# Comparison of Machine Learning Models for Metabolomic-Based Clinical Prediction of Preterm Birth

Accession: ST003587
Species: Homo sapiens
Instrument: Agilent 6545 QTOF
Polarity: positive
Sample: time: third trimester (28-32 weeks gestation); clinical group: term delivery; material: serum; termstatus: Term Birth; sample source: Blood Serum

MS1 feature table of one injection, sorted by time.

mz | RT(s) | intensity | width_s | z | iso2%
181.084 | 268 | 4.9e2 | 13 | - | -
486.281 | 268 | 1.1e3 | 13 | - | -
893.515 | 268 | 8.4e2 | 21 | - | -
494.275 | 268 | 7.4e2 | 11 | 2 | -
313.152 | 268 | 5.0e2 | 3 | - | -
193.084 | 268 | 2.4e3 | 5 | - | -
476.304 | 268 | 2.1e3 | 3 | - | -
257.099 | 268 | 1.9e3 | 4 | - | -
219.062 | 268 | 1.0e3 | 5 | - | -
285.130 | 268 | 9.6e2 | 5 | - | -
222.110 | 268 | 8.9e2 | 4 | - | -
506.779 | 268 | 6.4e2 | 10 | - | -
460.285 | 268 | 5.0e2 | 23 | - | -
416.216 | 268 | 4.5e2 | 10 | - | -
875.505 | 269 | 2.2e3 | 17 | - | -
475.290 | 269 | 1.6e3 | 14 | - | -
207.099 | 269 | 1.1e3 | 7 | - | -
412.219 | 269 | 6.9e2 | 12 | - | -
832.459 | 269 | 6.7e2 | 3 | - | -
649.368 | 269 | 5.0e2 | 14 | - | -
503.269 | 269 | 4.5e2 | 14 | - | -
483.789 | 269 | 4.9e2 | 12 | - | -
200.098 | 269 | 2.2e3 | 7 | - | -
255.119 | 269 | 1.4e3 | 9 | - | -
126.091 | 269 | 1.3e3 | 4 | - | -
291.168 | 269 | 7.0e2 | 3 | - | -
208.095 | 269 | 6.7e2 | 3 | - | -
101.060 | 269 | 6.7e2 | 6 | - | -
505.271 | 269 | 6.6e2 | 13 | 2 | -
890.501 | 269 | 6.3e2 | 31 | - | -
512.287 | 269 | 4.9e2 | 23 | - | -
174.128 | 270 | 2.3e3 | 7 | - | -
848.487 | 270 | 2.0e3 | 24 | 1 | 14
407.224 | 270 | 2.0e3 | 4 | 1 | -
240.180 | 270 | 9.8e2 | 3 | - | -
254.174 | 270 | 5.2e2 | 3 | - | -
267.120 | 270 | 1.1e3 | 7 | - | -
190.085 | 270 | 6.6e2 | 4 | - | -
286.200 | 270 | 5.2e2 | 3 | - | -
379.171 | 270 | 4.9e2 | 3 | - | -
241.104 | 270 | 3.4e3 | 4 | 1 | -
341.216 | 270 | 1.5e3 | 3 | 1 | 28
331.171 | 270 | 7.0e2 | 4 | - | -
254.136 | 270 | 5.7e2 | 2 | - | -
404.751 | 270 | 5.1e2 | 18 | - | -
344.194 | 271 | 2.1e3 | 4 | - | -
553.810 | 271 | 4.8e2 | 13 | 2 | -
179.068 | 271 | 4.6e2 | 5 | - | -
511.287 | 271 | 1.4e3 | 20 | - | -
175.075 | 271 | 1.2e3 | 3 | - | -
185.128 | 271 | 1.0e3 | 3 | - | -
583.824 | 271 | 5.1e2 | 21 | 2 | -
156.081 | 271 | 1.6e3 | 4 | - | -
258.242 | 271 | 7.5e2 | 3 | - | -
760.436 | 271 | 5.1e2 | 15 | - | -
221.078 | 271 | 4.9e2 | 12 | - | -
927.528 | 272 | 7.6e2 | 18 | 1 | -
253.147 | 272 | 4.8e2 | 2 | - | -
608.340 | 272 | 2.3e3 | 22 | 1 | -
560.805 | 272 | 7.8e2 | 12 | - | -
694.378 | 272 | 7.7e2 | 9 | 1 | -
777.449 | 272 | 7.5e2 | 20 | - | -
774.450 | 272 | 6.9e2 | 15 | - | -
858.487 | 272 | 6.8e2 | 13 | - | -
549.808 | 272 | 6.2e2 | 12 | 2 | -
552.312 | 272 | 5.7e2 | 7 | - | -
552.806 | 273 | 1.4e3 | 12 | 2 | -
731.408 | 273 | 9.4e2 | 12 | 1 | -
491.321 | 273 | 5.9e2 | 17 | - | -
504.278 | 273 | 5.0e2 | 17 | - | -
420.733 | 273 | 4.9e2 | 8 | - | -
192.100 | 273 | 2.5e3 | 3 | - | -
530.824 | 273 | 1.4e3 | 12 | - | -
561.811 | 273 | 1.2e3 | 12 | 2 | -
568.787 | 273 | 4.8e2 | 3 | - | -
985.570 | 273 | 3.0e3 | 14 | 1 | -
166.086 | 273 | 1.1e3 | 3 | - | -
608.842 | 273 | 9.9e2 | 12 | - | -
301.152 | 273 | 9.2e2 | 4 | - | -
120.080 | 273 | 7.4e2 | 5 | - | -
960.556 | 273 | 7.4e2 | 25 | - | -
561.307 | 273 | 5.5e2 | 13 | - | -
315.167 | 273 | 5.5e2 | 4 | - | -
398.750 | 273 | 4.7e2 | 9 | - | -
617.345 | 274 | 1.1e3 | 14 | 2 | -
541.815 | 274 | 1.1e3 | 11 | 2 | -
857.487 | 274 | 9.5e2 | 10 | - | -
289.158 | 274 | 5.4e2 | 2 | - | -
152.070 | 274 | 4.7e2 | 4 | - | -
210.110 | 274 | 2.8e3 | 3 | - | -
229.106 | 274 | 1.3e3 | 6 | - | -
269.099 | 274 | 1.2e3 | 4 | - | -
531.325 | 274 | 9.8e2 | 11 | 2 | -
568.320 | 274 | 6.0e2 | 10 | - | -
253.141 | 274 | 5.0e2 | 4 | - | -
470.262 | 274 | 5.0e2 | 5 | - | -
294.691 | 275 | 1.6e3 | 5 | 2 | -
313.664 | 275 | 1.1e3 | 5 | 2 | -
226.144 | 275 | 8.1e2 | 3 | - | -
170.118 | 275 | 9.8e2 | 6 | - | -
249.109 | 275 | 8.9e2 | 4 | - | -
539.323 | 275 | 5.6e2 | 12 | - | -
695.333 | 275 | 4.8e2 | 4 | - | -
224.127 | 275 | 1.7e3 | 3 | 1 | -
605.342 | 275 | 7.9e2 | 10 | 2 | -
597.850 | 275 | 7.2e2 | 11 | - | -
213.073 | 275 | 5.8e2 | 5 | - | -
614.338 | 275 | 5.0e2 | 11 | 2 | -
196.096 | 276 | 1.4e3 | 3 | - | -
959.555 | 276 | 1.4e3 | 23 | - | -
217.143 | 276 | 1.3e3 | 3 | - | -
476.268 | 276 | 6.3e2 | 14 | 2 | -
421.203 | 276 | 4.7e2 | 4 | - | -
358.209 | 276 | 3.3e3 | 3 | 1 | -
212.072 | 276 | 1.4e3 | 3 | - | -
520.331 | 276 | 1.3e3 | 3 | - | -
513.268 | 276 | 6.2e2 | 3 | - | -
482.295 | 276 | 5.0e2 | 11 | - | -
586.358 | 276 | 1.3e3 | 13 | 2 | -
123.081 | 276 | 1.1e3 | 5 | - | -
615.347 | 276 | 6.1e2 | 16 | - | -
888.516 | 276 | 5.6e2 | 23 | - | -
199.131 | 277 | 1.9e3 | 4 | - | -
347.167 | 277 | 1.7e3 | 7 | 1 | -
842.476 | 277 | 7.0e2 | 16 | 1 | -
313.152 | 277 | 6.2e2 | 4 | - | -
402.235 | 277 | 3.3e3 | 4 | 1 | -
111.080 | 277 | 4.7e2 | 7 | - | -
568.817 | 277 | 4.5e2 | 13 | - | -
209.078 | 277 | 1.6e3 | 6 | - | -
481.276 | 277 | 1.3e3 | 4 | 1 | -
117.549 | 277 | 1.2e3 | 4 | - | -
331.210 | 277 | 1.2e3 | 3 | - | -
128.107 | 277 | 1.1e3 | 4 | - | -
634.354 | 277 | 7.9e2 | 6 | 2 | -
150.089 | 277 | 7.4e2 | 4 | - | -
968.554 | 278 | 6.8e2 | 11 | 1 | -
544.344 | 278 | 4.5e2 | 18 | - | -
211.143 | 278 | 3.2e3 | 3 | - | -
225.073 | 278 | 2.7e3 | 4 | - | -
239.088 | 278 | 1.9e3 | 4 | - | -
138.062 | 278 | 7.1e2 | 4 | - | -
309.129 | 278 | 6.8e2 | 3 | - | -
695.393 | 278 | 5.6e2 | 18 | - | -
220.094 | 278 | 5.9e2 | 4 | - | -
166.077 | 278 | 5.7e2 | 3 | - | -
97.065 | 278 | 5.0e2 | 7 | - | -
559.813 | 278 | 5.0e2 | 17 | - | -
664.377 | 279 | 1.2e3 | 14 | 2 | -
221.078 | 279 | 8.3e2 | 4 | - | -
931.547 | 279 | 8.2e2 | 13 | - | -
469.277 | 279 | 1.5e3 | 6 | - | -
672.879 | 279 | 1.2e3 | 13 | 2 | -
475.324 | 279 | 9.8e2 | 3 | - | -
451.250 | 279 | 9.3e2 | 4 | - | -
652.883 | 279 | 7.7e2 | 10 | - | -
805.449 | 279 | 6.8e2 | 14 | - | -
527.316 | 279 | 6.0e2 | 23 | - | -
587.354 | 279 | 5.7e2 | 9 | - | -
139.075 | 279 | 5.3e2 | 6 | - | -
616.341 | 279 | 7.8e2 | 17 | 2 | -
205.083 | 279 | 6.8e2 | 7 | - | -
129.091 | 279 | 6.0e2 | 11 | - | -
953.543 | 279 | 4.8e2 | 18 | - | -
663.874 | 280 | 1.2e3 | 12 | 1 | -
622.355 | 280 | 1.1e3 | 22 | - | -
679.391 | 280 | 6.6e2 | 13 | - | -
385.242 | 280 | 1.3e3 | 3 | - | -
423.198 | 280 | 6.1e2 | 2 | - | -
120.531 | 280 | 5.7e2 | 3 | - | -
689.398 | 280 | 5.1e2 | 15 | 1 | -
430.230 | 280 | 4.7e2 | 4 | - | -
183.063 | 280 | 1.7e3 | 3 | - | -
641.892 | 280 | 1.1e3 | 10 | 2 | -
212.098 | 280 | 8.6e2 | 4 | - | -
694.893 | 280 | 5.1e2 | 15 | - | -
205.044 | 281 | 6.5e2 | 3 | - | -
623.355 | 281 | 6.1e2 | 23 | - | -
626.373 | 281 | 5.5e2 | 21 | - | -
372.258 | 281 | 4.6e2 | 5 | - | -
454.285 | 281 | 4.6e2 | 11 | - | -
400.219 | 281 | 8.7e2 | 4 | - | -
671.875 | 281 | 7.6e2 | 16 | 2 | -
233.114 | 281 | 7.3e2 | 3 | - | -
604.356 | 281 | 4.6e2 | 11 | - | -
286.237 | 282 | 1.7e3 | 3 | 1 | -
728.915 | 282 | 1.0e3 | 10 | 2 | -
273.130 | 282 | 8.8e2 | 6 | - | -
369.198 | 282 | 8.0e2 | 11 | - | -
137.054 | 282 | 6.5e2 | 3 | - | -
465.279 | 282 | 4.6e2 | 13 | - | -
699.441 | 282 | 2.2e3 | 11 | 1 | -
217.143 | 282 | 2.1e3 | 3 | - | -
283.151 | 282 | 2.0e3 | 6 | 1 | -
697.425 | 282 | 9.4e2 | 11 | - | -
660.875 | 282 | 5.7e2 | 13 | - | -
285.005 | 282 | 4.6e2 | 2 | - | -
261.156 | 282 | 2.5e3 | 3 | 1 | -
719.408 | 282 | 1.9e3 | 20 | 2 | -
350.225 | 282 | 1.8e3 | 11 | 2 | -
